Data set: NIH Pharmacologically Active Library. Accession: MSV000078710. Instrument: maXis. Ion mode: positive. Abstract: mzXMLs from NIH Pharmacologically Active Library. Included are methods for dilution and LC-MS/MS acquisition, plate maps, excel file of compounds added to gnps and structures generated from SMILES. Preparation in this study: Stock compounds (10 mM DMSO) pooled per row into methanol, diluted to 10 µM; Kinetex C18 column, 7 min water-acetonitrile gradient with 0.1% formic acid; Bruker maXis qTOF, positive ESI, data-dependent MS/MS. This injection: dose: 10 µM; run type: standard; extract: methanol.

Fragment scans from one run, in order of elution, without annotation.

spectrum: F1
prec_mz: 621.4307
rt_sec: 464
      m/e    Height
  126.068       616
  184.890       658
  187.197       575
  239.077       698
  455.785       822
  574.395       589
  576.434       685
  618.438       589
  619.381       644
  619.443      1000
//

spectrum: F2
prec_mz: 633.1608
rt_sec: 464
      m/e    Height
  122.100       510
  225.071       433
  265.950       442
  274.044       635
  276.186       442
  292.883       471
  450.367       481
  549.019       433
  631.423      1000
  633.162       740
//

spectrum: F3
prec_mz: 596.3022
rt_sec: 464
      m/e    Height
  134.094       718
  184.890       746
  236.802       761
  285.882       718
  468.402       676
  497.277      1000
  498.292       789
  539.307       690
  592.344       831
  593.356       648
//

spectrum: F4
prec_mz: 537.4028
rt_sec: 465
      m/e    Height
  146.103       725
  223.140       575
  253.880       612
  282.278      1000
  284.034       562
  461.275       625
  496.278       562
  527.228       537
  534.333       537
  535.380       663
//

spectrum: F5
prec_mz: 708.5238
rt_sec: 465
      m/e    Height
  124.944       790
  183.917       763
  227.201       803
  438.198       737
  439.200       816
  440.198       947
  495.258       763
  496.275      1000
  552.313      1000
  663.431       790
//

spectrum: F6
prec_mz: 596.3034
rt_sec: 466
      m/e    Height
  128.142       666
  163.146       787
  175.134       707
  284.299       773
  340.364       947
  369.142       733
  497.289      1000
  498.282       693
  553.434       680
  593.881       760
//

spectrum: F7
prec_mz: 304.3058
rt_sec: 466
      m/e    Height
   81.875       333
   91.054      1000
   98.096       485
  120.076       394
  133.075       311
  193.081       311
  210.126       341
  212.235       583
  241.245       303
  262.189       303
//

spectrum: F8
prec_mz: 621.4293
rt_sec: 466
      m/e    Height
  137.090       750
  179.024       611
  184.887       611
  263.195       653
  348.336       653
  404.244       625
  537.301       597
  557.511       667
  619.356       681
  619.404      1000
//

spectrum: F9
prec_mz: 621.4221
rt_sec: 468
      m/e    Height
  101.062       249
  267.722       224
  341.369       254
  342.094       239
  399.130       259
  460.301       234
  479.281       229
  579.429       249
  619.417       361
  621.415      1000
//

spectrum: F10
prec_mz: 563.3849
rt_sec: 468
      m/e    Height
  181.196       436
  184.890       419
  221.239       487
  329.321       393
  380.214       436
  400.089       461
  511.805       547
  523.367       410
  561.342       666
  561.394      1000
//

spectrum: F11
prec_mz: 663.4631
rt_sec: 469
      m/e    Height
  299.343       277
  327.078       424
  383.141       433
  439.201       797
  495.263      1000
  496.262       456
  551.332       825
  552.337       300
  607.370       406
  608.391       286
//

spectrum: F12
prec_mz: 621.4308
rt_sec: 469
      m/e    Height
  101.062       694
  122.098       625
  129.991       736
  187.151       680
  201.120       680
  351.113       708
  511.260       611
  617.464       694
  618.429      1000
  619.430       805
//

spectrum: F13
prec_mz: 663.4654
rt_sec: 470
      m/e    Height
  327.071       254
  383.138       556
  396.355       284
  439.204      1000
  440.196       293
  495.263       729
  497.269       349
  551.327       267
  552.319       487
  608.394       250
//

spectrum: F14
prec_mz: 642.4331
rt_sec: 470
      m/e    Height
  177.125       828
  243.942       781
  274.172       703
  298.032       703
  312.201       703
  409.768       797
  525.424       766
  530.459      1000
  637.023       781
  639.789       797
//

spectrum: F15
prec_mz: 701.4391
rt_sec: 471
      m/e    Height
  356.221       401
  449.307       467
  589.302       708
  590.302       460
  591.389       416
  645.356      1000
  646.377       460
  698.468       438
  699.539       431
  701.434       628
//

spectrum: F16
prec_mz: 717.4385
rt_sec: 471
      m/e    Height
  151.113       149
  325.147       164
  381.317       164
  395.191       152
  416.268       176
  497.273      1000
  498.316       217
  693.137       170
  713.988       161
  714.464       244
//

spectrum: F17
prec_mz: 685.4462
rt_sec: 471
      m/e    Height
  201.072       803
  329.208       909
  376.320       788
  405.040       924
  560.127       849
  598.887       970
  673.983       849
  682.697       803
  683.433      1000
  683.474       879
//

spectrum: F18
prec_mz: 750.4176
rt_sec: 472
      m/e    Height
  219.091       101
  315.063        87
  653.295        78
  693.354       221
  694.361       133
  709.376      1000
  710.388       450
  711.377       315
  711.445       100
  712.383       156
//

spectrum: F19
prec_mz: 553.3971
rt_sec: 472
      m/e    Height
  115.962       449
  149.132       310
  179.099       323
  297.335       291
  312.166       411
  313.179      1000
  371.221       335
  390.202       291
  550.622       456
  551.617       361
//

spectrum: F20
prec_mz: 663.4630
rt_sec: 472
      m/e    Height
  327.078       502
  383.136       493
  439.203       521
  440.198       308
  495.264      1000
  496.272       475
  551.318       461
  552.333       371
  661.355       308
  661.466       299
//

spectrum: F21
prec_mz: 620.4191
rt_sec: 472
      m/e    Height
  133.091       903
  144.077       722
  193.120       625
  203.183       639
  225.065       653
  240.954       639
  343.070       695
  399.127      1000
  422.729       736
  618.407       889
//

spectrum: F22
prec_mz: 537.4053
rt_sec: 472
      m/e    Height
  160.115       425
  186.080       433
  187.105       400
  223.119       400
  282.279      1000
  283.277       542
  310.298       400
  338.104       409
  339.042       425
  535.308       883
//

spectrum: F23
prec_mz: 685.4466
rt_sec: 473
      m/e    Height
   90.977       686
  175.070       716
  184.891       731
  359.218       821
  456.300       821
  496.297       701
  503.295       731
  604.405       731
  625.213       806
  683.436      1000
//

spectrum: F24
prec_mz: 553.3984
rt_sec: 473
      m/e    Height
  158.109       226
  185.893       236
  188.070       221
  226.950       241
  263.192       231
  310.316       256
  313.181      1000
  315.189       256
  481.261       231
  550.626       332
//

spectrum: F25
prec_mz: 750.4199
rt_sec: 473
      m/e    Height
  387.214        68
  489.184        91
  693.335        93
  693.342       147
  694.344       102
  695.335       119
  709.379      1000
  710.387       297
  711.375       372
  712.370       198
//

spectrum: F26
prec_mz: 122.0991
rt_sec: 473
      m/e    Height
   54.072       218
   92.051       261
  106.065      1000
  106.089        52
  107.071       772
//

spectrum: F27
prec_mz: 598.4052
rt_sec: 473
      m/e    Height
  123.118       138
  144.080       138
  226.959       128
  333.134       133
  595.305       130
  595.396       133
  596.017       159
  596.388       198
  596.875       146
  598.397      1000
//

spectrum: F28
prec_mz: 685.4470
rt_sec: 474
      m/e    Height
  141.092       547
  501.314       593
  519.982       570
  523.319       663
  600.954       733
  609.080       919
  663.920       593
  682.588       570
  683.093       582
  683.451      1000
//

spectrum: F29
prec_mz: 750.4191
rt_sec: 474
      m/e    Height
  331.147        87
  447.146        71
  693.336       192
  693.343       187
  694.347       118
  695.339       110
  709.377      1000
  710.380       345
  711.380       526
  712.365       194
//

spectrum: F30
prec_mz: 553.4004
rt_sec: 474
      m/e    Height
  151.135       487
  257.186       450
  263.195       658
  313.181       459
  314.223       450
  384.385       450
  485.729       432
  550.550       459
  550.634       541
  551.349      1000
//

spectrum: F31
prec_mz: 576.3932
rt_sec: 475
      m/e    Height
   60.897       872
  136.946       928
  189.076       909
  243.936      1000
  274.212       909
  359.874       982
  379.415       818
  462.297       836
  534.335       946
  573.484       818
//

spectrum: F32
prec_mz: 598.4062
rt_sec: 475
      m/e    Height
  117.092       843
  174.150       859
  227.088       734
  252.116       797
  262.992       750
  282.834       843
  284.809      1000
  314.195       734
  376.119       765
  567.528       734
//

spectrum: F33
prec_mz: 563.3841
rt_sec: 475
      m/e    Height
  133.089       311
  165.171       317
  240.763       317
  268.847       298
  284.819       305
  316.145       317
  440.262       342
  470.247       305
  560.516       348
  561.375      1000
//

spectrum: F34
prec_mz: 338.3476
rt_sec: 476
      m/e    Height
  109.963       223
  116.114       255
  134.095       268
  143.092       268
  184.112       236
  206.195       227
  211.135       277
  215.130       227
  256.262      1000
  257.263       277
//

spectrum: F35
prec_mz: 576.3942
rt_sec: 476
      m/e    Height
  122.076       566
  139.074       723
  178.915       618
  266.171       592
  535.384       553
  535.440       553
  565.723       737
  573.482       566
  574.410       631
  574.456      1000
//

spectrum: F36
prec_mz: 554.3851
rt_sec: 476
      m/e    Height
  168.934       382
  270.291       443
  313.177       794
  444.293       389
  447.256       374
  512.463       397
  551.326      1000
  551.630       611
  552.358       450
  552.541       527
//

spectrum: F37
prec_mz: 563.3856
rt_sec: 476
      m/e    Height
  122.016       300
  123.032       275
  144.077       261
  151.023       290
  158.965       488
  177.115       266
  253.164       271
  354.799       271
  560.374       435
  563.377      1000
//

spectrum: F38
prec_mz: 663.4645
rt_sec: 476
      m/e    Height
  383.145       525
  439.198       673
  440.199       469
  495.265       753
  496.274       407
  551.324      1000
  552.329       426
  586.488       364
  661.518       444
  663.466       691
//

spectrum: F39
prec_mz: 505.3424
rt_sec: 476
      m/e    Height
  129.065       796
  169.157       778
  199.888       796
  200.099       815
  206.010       871
  212.055       796
  294.856       796
  348.173       815
  376.390      1000
  391.162       834
//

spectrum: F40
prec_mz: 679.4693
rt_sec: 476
      m/e    Height
  120.078       541
  236.031       550
  383.143       725
  495.263       982
  495.269       945
  551.329      1000
  604.052       505
  607.391       697
  676.503       541
  677.461       615
//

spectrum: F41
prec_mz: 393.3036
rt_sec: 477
      m/e    Height
  134.103       168
  145.949       147
  149.023      1000
  150.028       274
  151.028       168
  177.131       125
  211.126       152
  215.066       136
  259.143       141
  393.300       188
//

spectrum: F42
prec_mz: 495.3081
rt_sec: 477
      m/e    Height
   84.921      1000
   97.078       812
  130.921       703
  133.098       703
  146.103       750
  227.169       750
  290.182       844
  300.115       812
  329.111       812
  331.955       735
//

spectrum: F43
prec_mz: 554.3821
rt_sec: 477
      m/e    Height
  110.095      1000
  119.082       820
  130.996       853
  197.107       787
  202.115       803
  205.199       771
  210.002       771
  289.169       902
  437.710       820
  465.267       836
//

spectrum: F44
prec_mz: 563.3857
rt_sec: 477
      m/e    Height
  121.128       204
  170.911       186
  279.058       190
  313.811       186
  518.341       186
  532.384       219
  560.302       186
  560.469       182
  561.385       321
  563.379      1000
//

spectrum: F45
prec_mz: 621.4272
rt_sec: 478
      m/e    Height
  175.134       654
  179.109       628
  189.166       615
  233.086       680
  317.680       577
  340.364       923
  545.348       577
  584.384       602
  618.751       628
  619.404      1000
//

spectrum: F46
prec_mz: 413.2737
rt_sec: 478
      m/e    Height
  107.971       167
  150.991       170
  171.005       511
  189.013       458
  243.196       177
  296.988       170
  301.142      1000
  302.136       220
  411.337       234
  413.270       305
//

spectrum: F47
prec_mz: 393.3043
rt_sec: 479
      m/e    Height
  120.083        38
  121.030       252
  135.119        42
  148.964        44
  149.024      1000
  150.025       287
  151.021        38
  185.112        43
  363.170        37
  373.156        40
//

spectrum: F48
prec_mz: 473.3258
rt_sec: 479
      m/e    Height
  109.097       152
  184.888       155
  249.067       530
  250.072       243
  290.118       144
  305.129      1000
  306.129       265
  337.797       149
  361.196       652
  362.194       334
//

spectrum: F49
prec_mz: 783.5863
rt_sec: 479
      m/e    Height
  108.085       100
  122.097        97
  301.315        93
  393.300      1000
  394.295       100
  404.179       102
  413.268       576
  414.268       415
  525.342        97
  781.539       130
//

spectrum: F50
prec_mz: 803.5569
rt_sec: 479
      m/e    Height
  117.092        48
  171.004        72
  189.015        47
  215.147        49
  293.173        48
  301.141       124
  302.144       102
  413.264      1000
  414.266       265
  415.277        79
//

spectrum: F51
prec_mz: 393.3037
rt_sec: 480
      m/e    Height
  105.023       103
  105.072       107
  121.028       202
  121.105        99
  148.987        93
  149.023      1000
  152.029        95
  268.142        99
  294.179        93
  393.307        95
//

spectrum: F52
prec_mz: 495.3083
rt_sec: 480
      m/e    Height
  107.089       791
  124.089       701
  135.126       836
  172.860       716
  199.087       820
  203.174       761
  252.878       746
  254.038       761
  435.281      1000
  453.353       776
//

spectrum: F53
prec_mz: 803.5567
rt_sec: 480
      m/e    Height
  108.086       413
  184.879       364
  220.168       406
  226.952       587
  228.150       392
  402.804       371
  413.263      1000
  455.279       371
  801.472       420
  801.589       385
//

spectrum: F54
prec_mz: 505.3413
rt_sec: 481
      m/e    Height
  127.073       406
  217.192       287
  243.212       385
  333.181       315
  335.109       322
  366.222       315
  420.853       378
  440.399       301
  487.462       308
  505.341      1000
//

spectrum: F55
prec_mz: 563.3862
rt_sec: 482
      m/e    Height
  108.079      1000
  184.114       795
  203.915       614
  221.997       614
  291.886       868
  560.390       675
  560.468       614
  561.352       832
  561.368       952
  561.385      1000
//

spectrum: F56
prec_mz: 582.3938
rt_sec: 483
      m/e    Height
   82.973        96
  106.062       127
  107.964        94
  122.097      1000
  123.094       169
  124.088       580
  125.094       108
  224.874        94
  405.373        94
  420.155       106
//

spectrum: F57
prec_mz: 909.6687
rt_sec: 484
      m/e    Height
   81.891       747
  215.030       627
  225.031       747
  311.210       650
  341.009       675
  355.061       807
  401.986      1000
  429.084       940
  481.280       759
  495.458       638
//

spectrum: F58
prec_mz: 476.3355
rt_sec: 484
      m/e    Height
  123.111       156
  147.118       245
  174.126       161
  200.052       153
  217.149       158
  235.051       830
  291.115       735
  292.118       277
  347.179      1000
  348.186       219
//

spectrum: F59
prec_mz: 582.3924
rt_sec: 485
      m/e    Height
  122.097      1000
  125.085       277
  226.954       271
  279.115       288
  370.126       311
  471.362       311
  473.451       277
  526.356       288
  580.343       282
  582.386       458
//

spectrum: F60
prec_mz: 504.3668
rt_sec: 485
      m/e    Height
  237.059       747
  252.189       704
  255.217       690
  260.966       845
  321.130       662
  333.814       690
  352.378       845
  377.185      1000
  480.890       648
  501.362       930
//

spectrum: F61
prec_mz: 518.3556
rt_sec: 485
      m/e    Height
  110.103       172
  184.920       157
  235.050       311
  287.786       157
  291.119       239
  301.291       160
  347.174       175
  481.283      1000
  515.337       175
  515.404       208
//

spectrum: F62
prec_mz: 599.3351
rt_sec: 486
      m/e    Height
  161.098       781
  184.889      1000
  185.009       781
  227.148       859
  243.132       921
  311.288       781
  312.311       718
  543.428       812
  561.405       953
  596.396       781
//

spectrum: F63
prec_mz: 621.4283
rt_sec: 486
      m/e    Height
  102.095       117
  185.123       132
  239.176       120
  279.201       114
  468.906       117
  487.090       127
  583.600       122
  618.407       223
  619.413       428
  621.420      1000
//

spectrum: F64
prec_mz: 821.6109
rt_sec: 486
      m/e    Height
  199.132       758
  201.089      1000
  348.934       710
  395.243       791
  445.275       710
  478.754       710
  543.066       984
  651.400       774
  772.509       871
  818.017       774
//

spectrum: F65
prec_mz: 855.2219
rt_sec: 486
      m/e    Height
  107.963       778
  158.963      1000
  226.056       764
  294.944       986
  343.026       695
  356.071       722
  357.063       820
  438.281       778
  628.423       778
  853.670       722
//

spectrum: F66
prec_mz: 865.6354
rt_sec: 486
      m/e    Height
  190.903      1000
  200.135       887
  226.953       943
  248.060       962
  252.876       830
  459.921       925
  528.015       812
  537.266       792
  684.446      1000
  794.531       812
//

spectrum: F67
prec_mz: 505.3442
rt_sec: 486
      m/e    Height
   89.006       893
  109.105       786
  111.118       839
  127.110       857
  152.066       929
  155.063       982
  202.956       786
  317.063       821
  377.185       839
  503.428      1000
//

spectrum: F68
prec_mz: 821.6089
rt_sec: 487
      m/e    Height
  101.062       118
  106.132       104
  115.074       110
  175.138       100
  261.133        95
  271.874        95
  366.863        96
  552.017       110
  819.190       106
  821.599      1000
//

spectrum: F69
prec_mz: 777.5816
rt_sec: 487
      m/e    Height
  117.093       883
  150.082       767
  185.134       784
  216.911       917
  323.177       917
  473.291       817
  554.850       984
  712.353       817
  718.992       900
  775.576      1000
//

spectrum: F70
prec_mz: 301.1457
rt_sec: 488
      m/e    Height
   91.056      1000
  109.101       321
  120.089       245
  122.089       359
  195.108       261
  203.163       283
  204.185       288
  212.240       429
  252.174       266
  258.080       293
//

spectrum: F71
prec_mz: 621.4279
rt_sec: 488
      m/e    Height
   60.076       465
  222.920       475
  284.145       475
  311.294       505
  350.706       434
  410.140       667
  466.788       646
  534.363       454
  543.400       434
  619.419      1000
//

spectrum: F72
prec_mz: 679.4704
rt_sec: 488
      m/e    Height
  216.926       537
  220.207       428
  291.102       455
  307.113       418
  365.233       455
  383.134       437
  495.262       428
  552.336       609
  607.412       582
  677.435      1000
//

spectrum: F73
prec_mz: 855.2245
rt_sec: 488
      m/e    Height
  150.049       469
  175.956       522
  226.938       478
  285.023       450
  299.054       766
  374.084       504
  427.280       469
  443.329       496
  852.579       685
  853.573      1000
//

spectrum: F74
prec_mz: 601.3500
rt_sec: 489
      m/e    Height
  102.065       545
  123.950       675
  191.095       571
  302.135       558
  560.932       610
  580.512       571
  593.201       545
  598.356      1000
  598.511       649
  599.042       545
//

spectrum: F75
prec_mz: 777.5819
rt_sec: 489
      m/e    Height
  193.978       867
  282.092       901
  292.192       850
  319.306      1000
  380.223       817
  561.173       817
  649.354       867
  693.999       867
  720.187       967
  775.609       901
//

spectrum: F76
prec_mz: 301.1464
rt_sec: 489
      m/e    Height
  170.095       602
  184.107       538
  184.887       709
  185.116       720
  185.142       516
  193.070       527
  212.148       591
  254.201       882
  275.116       570
  299.207      1000
//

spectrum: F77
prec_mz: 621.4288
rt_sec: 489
      m/e    Height
  135.082       505
  340.353       559
  347.226       592
  358.204       548
  380.245       678
  510.387       613
  604.746       592
  606.607       527
  619.391      1000
  619.408      1000
//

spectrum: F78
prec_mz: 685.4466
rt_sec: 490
      m/e    Height
  111.053       857
  240.087       762
  261.139       984
  299.074       778
  401.013       825
  466.358      1000
  628.762       825
  647.094       873
  681.902       794
  683.550       778
//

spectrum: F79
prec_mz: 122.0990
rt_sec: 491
      m/e    Height
   92.052       232
  101.894        53
  106.065      1000
  107.074       338
  108.079       145
  122.098       202
//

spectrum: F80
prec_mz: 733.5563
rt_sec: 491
      m/e    Height
  158.968       747
  184.179       775
  230.118       662
  237.154       620
  242.840       733
  328.133       676
  331.198       747
  577.930      1000
  670.305       648
  728.979       803
//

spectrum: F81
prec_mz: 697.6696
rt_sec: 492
      m/e    Height
  223.069       135
  232.847       119
  266.995       153
  331.767       117
  341.024       141
  355.068       311
  360.322      1000
  361.322       282
  644.415       123
  695.434       117
//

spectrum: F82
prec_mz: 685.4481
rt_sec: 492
      m/e    Height
  132.042       413
  213.115       524
  226.941       405
  281.056       571
  474.778       484
  597.612       405
  602.722       405
  682.932       484
  683.452      1000
  683.650       405
//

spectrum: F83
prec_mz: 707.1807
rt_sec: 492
      m/e    Height
  207.033       652
  223.069       696
  283.045       566
  299.059       713
  301.064       652
  355.078       522
  357.059      1000
  359.016       566
  361.029       522
  620.456       522
//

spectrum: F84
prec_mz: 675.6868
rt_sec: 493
      m/e    Height
   95.090       326
  100.074       376
  107.085       428
  109.099       354
  111.117       397
  128.106       370
  303.299       630
  321.312       404
  338.341      1000
  339.348       314
//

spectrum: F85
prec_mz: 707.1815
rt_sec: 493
      m/e    Height
  149.041       743
  207.039       551
  225.053      1000
  227.039       523
  282.044       743
  285.005       715
  299.064       789
  355.070       541
  356.067       541
  705.488       826
//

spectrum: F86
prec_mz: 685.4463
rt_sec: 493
      m/e    Height
  167.947        99
  226.072        90
  295.097        82
  299.059       154
  499.276        83
  654.416        83
  669.821        91
  682.901        98
  683.450       133
  685.437      1000
//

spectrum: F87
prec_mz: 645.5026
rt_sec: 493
      m/e    Height
  129.982       915
  157.094       780
  158.964      1000
  176.123       763
  184.890       780
  198.131       932
  456.109       830
  547.026       814
  575.150       780
  592.495       830
//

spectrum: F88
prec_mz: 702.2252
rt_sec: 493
      m/e    Height
  223.064      1000
  266.990       383
  285.013       973
  341.024       306
  342.995       351
  355.067       563
  356.066       680
  359.029       342
  415.023       311
  700.479       356
//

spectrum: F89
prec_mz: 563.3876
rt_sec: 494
      m/e    Height
   96.091       465
  129.989       485
  143.944       475
  158.971       545
  241.960       515
  493.427       505
  558.734       515
  560.361       445
  560.410       566
  561.369      1000
//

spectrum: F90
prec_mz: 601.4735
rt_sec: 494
      m/e    Height
  107.090       759
  172.954      1000
  283.183       724
  328.157       707
  343.136       880
  364.047       707
  471.249       793
  553.364       707
  590.374       828
  598.394       724
//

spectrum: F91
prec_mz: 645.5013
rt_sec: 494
      m/e    Height
  270.900       807
  283.270      1000
  291.118       947
  360.853       877
  372.177       929
  439.285       912
  599.866       859
  642.415       772
  642.446       807
  643.438       982
//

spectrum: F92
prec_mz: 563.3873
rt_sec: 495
      m/e    Height
  137.982       500
  149.181       453
  216.926       491
  255.166       453
  282.175       425
  327.135       481
  391.764       491
  560.384       491
  561.394      1000
  561.480       481
//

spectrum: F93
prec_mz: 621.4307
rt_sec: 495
      m/e    Height
   95.088       797
  102.087       831
  139.076       797
  221.084       865
  224.089       780
  283.293       814
  312.296       848
  340.344      1000
  342.120       882
  617.436       831
//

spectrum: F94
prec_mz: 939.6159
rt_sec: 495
      m/e    Height
  117.088       522
  219.168      1000
  259.168       543
  279.278       511
  413.904       511
  415.152       554
  465.890       554
  522.322       598
  607.411       533
  937.568       641
//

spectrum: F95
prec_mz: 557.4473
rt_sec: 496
      m/e    Height
   95.106       563
  109.104       609
  129.074       517
  158.963       897
  177.083       748
  219.183       517
  311.295       770
  406.171       609
  555.370      1000
  555.447       529
//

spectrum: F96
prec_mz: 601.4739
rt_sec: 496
      m/e    Height
  117.094       636
  122.095       555
  225.952       576
  328.167      1000
  356.229       515
  439.210       545
  582.364       475
  593.032       464
  598.707       566
  599.383       475
//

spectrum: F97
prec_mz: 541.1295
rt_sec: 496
      m/e    Height
  133.102       233
  149.133       350
  159.119       238
  173.135       257
  228.175       248
  371.152       286
  535.019       233
  538.830       281
  539.252       228
  541.124      1000
//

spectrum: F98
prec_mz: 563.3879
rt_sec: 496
      m/e    Height
  139.135       366
  158.968       366
  184.893       390
  199.087       374
  227.115       398
  271.244       561
  533.852       382
  546.373       423
  561.358      1000
  561.394       602
//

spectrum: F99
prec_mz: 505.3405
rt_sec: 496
      m/e    Height
   72.098       644
  125.140       630
  155.070       713
  176.152       603
  184.889      1000
  280.123       617
  306.938       589
  369.184       575
  503.313       973
  503.799       808
//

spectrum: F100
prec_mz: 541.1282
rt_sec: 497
      m/e    Height
  169.973       240
  177.164       230
  211.105       230
  229.089       240
  420.045       235
  427.247       277
  538.405       263
  539.430       350
  539.486       290
  541.121      1000
//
